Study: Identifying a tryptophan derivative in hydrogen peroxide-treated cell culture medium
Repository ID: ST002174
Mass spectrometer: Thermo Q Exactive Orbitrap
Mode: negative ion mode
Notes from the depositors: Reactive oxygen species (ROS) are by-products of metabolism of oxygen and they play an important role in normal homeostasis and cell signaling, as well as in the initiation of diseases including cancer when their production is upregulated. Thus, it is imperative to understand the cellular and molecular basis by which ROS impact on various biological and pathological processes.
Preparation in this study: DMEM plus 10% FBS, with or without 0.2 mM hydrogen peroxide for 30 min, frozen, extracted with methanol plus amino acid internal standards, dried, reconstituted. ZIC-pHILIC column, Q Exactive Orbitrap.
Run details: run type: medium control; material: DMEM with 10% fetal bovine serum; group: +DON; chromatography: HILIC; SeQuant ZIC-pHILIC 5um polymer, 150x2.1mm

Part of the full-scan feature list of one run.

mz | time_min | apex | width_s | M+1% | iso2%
135.0441 | 3.61 | 1.5e5 | 25 | - | -
122.9665 | 3.61 | 9.5e4 | 193 | - | -
188.0346 | 3.61 | 3.4e4 | 20 | - | -
905.0689 | 3.61 | 3.3e4 | 20 | - | -
628.5218 | 3.61 | 2.8e4 | 26 | - | -
294.9036 | 3.61 | 2.1e4 | 34 | - | -
142.0499 | 3.61 | 1.9e4 | 13 | - | -
186.0858 | 3.61 | 1.8e4 | 10 | - | -
202.0285 | 3.63 | 1.4e5 | 13 | - | -
192.0659 | 3.63 | 6.5e4 | 31 | - | -
206.0463 | 3.63 | 5.7e4 | 61 | - | -
180.9573 | 3.63 | 3.7e4 | 25 | - | -
98.9657 | 3.63 | 3.4e4 | 26 | - | -
178.0226 | 3.63 | 3.2e4 | 12 | - | -
107.9331 | 3.63 | 2.8e4 | 22 | - | -
220.0335 | 3.63 | 2.1e4 | 13 | - | -
151.0391 | 3.66 | 6.8e4 | 12 | - | -
146.9649 | 3.66 | 5.1e4 | 32 | - | -
168.0493 | 3.66 | 4.2e4 | 317 | - | -
250.0365 | 3.66 | 4.0e4 | 54 | - | -
139.9745 | 3.66 | 3.2e4 | 43 | - | -
186.0665 | 3.66 | 2.9e4 | 12 | - | -
279.3441 | 3.66 | 2.8e4 | 14 | - | -
94.9631 | 3.66 | 2.8e4 | 12 | - | -
234.0770 | 3.66 | 2.8e4 | 20 | - | -
153.0772 | 3.66 | 2.7e4 | 11 | - | -
232.1201 | 3.66 | 2.3e4 | 26 | - | -
100.5640 | 3.66 | 2.1e4 | 13 | - | -
305.1269 | 3.66 | 2.1e4 | 9 | - | -
99.0440 | 3.66 | 2.1e4 | 29 | - | -
157.1323 | 3.66 | 2.0e4 | 12 | - | -
134.0059 | 3.68 | 1.2e5 | 31 | - | -
131.0703 | 3.68 | 9.8e4 | 33 | - | -
213.0552 | 3.68 | 7.2e4 | 17 | - | -
112.9722 | 3.68 | 6.5e4 | 12 | - | -
272.0187 | 3.68 | 2.8e4 | 49 | - | -
196.0100 | 3.68 | 2.7e4 | 8 | - | -
185.1539 | 3.68 | 2.4e4 | 19 | - | -
134.8651 | 3.68 | 2.2e4 | 23 | - | -
294.1111 | 3.68 | 2.1e4 | 14 | - | -
113.0597 | 3.68 | 2.1e4 | 18 | - | -
217.0920 | 3.68 | 2.1e4 | 34 | - | -
82.0480 | 3.68 | 2.0e4 | 18 | - | -
180.0328 | 3.70 | 4.6e4 | 16 | - | -
203.0681 | 3.70 | 4.2e4 | 33 | - | -
171.0113 | 3.70 | 3.7e4 | 16 | - | -
228.1000 | 3.70 | 3.6e4 | 94 | - | -
125.0458 | 3.70 | 3.2e4 | 37 | - | -
138.0186 | 3.70 | 3.1e4 | 10 | - | -
244.0838 | 3.70 | 3.1e4 | 86 | - | -
112.9995 | 3.70 | 2.9e4 | 16 | - | -
203.0761 | 3.70 | 2.4e4 | 38 | - | -
242.1157 | 3.70 | 2.2e4 | 16 | - | -
175.0809 | 3.70 | 2.1e4 | 16 | - | -
178.0977 | 3.70 | 2.1e4 | 16 | - | -
204.0521 | 3.70 | 2.0e4 | 10 | - | -
228.9315 | 3.72 | 8.1e4 | 36 | - | -
160.9485 | 3.72 | 2.6e4 | 196 | - | -
137.0233 | 3.74 | 8.7e4 | 17 | - | -
82.0409 | 3.74 | 2.8e4 | 9 | - | -
293.1760 | 3.74 | 2.3e4 | 9 | - | -
122.0236 | 3.74 | 1.9e4 | 44 | - | -
164.0344 | 3.74 | 1.9e4 | 10 | - | -
178.0536 | 3.74 | 1.8e4 | 13 | - | -
120.6340 | 3.76 | 3.8e4 | 23 | - | -
93.0266 | 3.76 | 3.6e4 | 32 | - | -
185.0654 | 3.76 | 2.5e4 | 25 | - | -
284.1267 | 3.76 | 2.1e4 | 35 | - | -
132.0829 | 3.76 | 2.1e4 | 12 | - | -
113.0069 | 3.79 | 6.7e4 | 8 | - | -
254.1045 | 3.79 | 2.2e4 | 22 | - | -
105.0321 | 3.79 | 1.7e4 | 19 | - | -
91.0388 | 3.81 | 3.9e4 | 21 | - | -
148.0870 | 3.83 | 3.2e4 | 98 | - | -
124.0393 | 3.83 | 2.6e4 | 21 | - | -
154.0863 | 3.83 | 1.8e4 | 8 | - | -
159.0303 | 3.85 | 6.6e4 | 49 | - | -
94.9626 | 3.85 | 3.5e4 | 65 | - | -
280.1317 | 3.85 | 2.1e4 | 31 | - | -
132.0286 | 3.85 | 2.0e4 | 45 | - | -
179.0106 | 3.87 | 2.5e4 | 12 | - | -
75.9892 | 3.87 | 2.0e4 | 11 | - | -
94.9968 | 3.87 | 1.7e4 | 7 | - | -
105.9806 | 3.89 | 4.7e4 | 12 | - | -
106.0996 | 3.89 | 3.9e4 | 17 | - | -
125.1077 | 3.89 | 3.3e4 | 16 | - | -
183.0515 | 3.89 | 1.8e4 | 15 | - | -
249.0893 | 3.92 | 2.8e4 | 102 | - | -
116.0342 | 3.92 | 2.1e4 | 35 | - | -
97.0032 | 3.92 | 1.8e4 | 13 | - | -
253.1206 | 3.96 | 4.1e4 | 64 | - | -
175.0981 | 3.96 | 3.9e4 | 91 | - | -
203.0568 | 3.96 | 3.5e4 | 66 | - | -
91.0131 | 3.96 | 1.8e4 | 24 | - | -
244.0950 | 3.96 | 1.8e4 | 15 | - | -
107.0149 | 3.98 | 1.0e5 | 21 | - | -
113.0345 | 3.98 | 1.0e5 | 100 | - | -
119.0352 | 3.98 | 8.9e4 | 92 | - | -
166.9775 | 3.98 | 5.0e4 | 11 | - | -
199.0812 | 3.98 | 4.0e4 | 54 | - | -
